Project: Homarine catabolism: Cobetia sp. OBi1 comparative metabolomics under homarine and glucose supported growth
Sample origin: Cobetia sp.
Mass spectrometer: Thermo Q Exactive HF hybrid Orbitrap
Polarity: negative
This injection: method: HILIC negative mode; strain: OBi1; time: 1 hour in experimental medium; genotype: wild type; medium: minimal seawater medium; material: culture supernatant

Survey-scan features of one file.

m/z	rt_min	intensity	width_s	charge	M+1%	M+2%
298.933	1.88	2.9e5	4	-	-	-
715.144	1.88	2.8e5	4	-	-	-
199.735	1.88	1.4e5	4	-	-	-
134.060	1.89	2.1e5	6	-	-	-
300.171	1.89	1.1e5	9	-	-	-
180.033	1.91	3.2e5	5	-	-	-
227.223	1.91	2.0e5	13	-	-	-
141.091	1.91	1.9e5	11	-	-	-
170.082	1.91	1.6e5	4	-	-	-
148.051	1.91	1.6e5	8	-	-	-
218.050	1.91	1.6e5	14	-	-	-
199.097	1.92	4.2e5	16	-	-	-
88.003	1.92	1.3e5	34	-	-	-
187.097	1.94	4.0e5	11	-	-	-
239.002	1.94	3.7e5	7	-	-	-
193.017	1.94	2.7e5	5	-	-	-
189.113	1.94	2.4e5	6	-	-	-
168.030	1.94	2.1e5	9	-	-	-
296.143	1.94	1.8e5	15	-	-	-
229.018	1.94	1.7e5	4	-	-	-
89.023	1.94	1.4e5	41	-	-	-
239.140	1.94	1.2e5	106	-	-	-
124.019	1.94	7.6e4	18	-	-	-
185.118	1.95	2.5e5	8	-	-	-
139.076	1.95	1.6e5	8	-	-	-
164.071	1.95	8.1e4	6	-	-	-
383.970	1.97	3.9e5	7	-	-	-
146.024	1.97	2.1e5	13	-	-	-
337.331	1.97	1.0e5	21	-	-	-
179.071	1.97	8.4e4	6	-	-	-
135.044	1.98	4.8e5	15	-	-	-
149.076	1.98	4.7e5	4	-	-	-
358.957	1.98	2.3e5	8	-	-	-
429.044	1.98	1.2e5	4	-	-	-
107.049	1.98	7.5e4	10	-	-	-
163.040	2.00	3.0e5	6	-	-	-
185.991	2.00	1.8e5	8	-	-	-
133.065	2.00	1.5e5	6	-	-	-
181.086	2.00	8.9e4	10	-	-	-
340.204	2.00	6.9e4	9	-	-	-
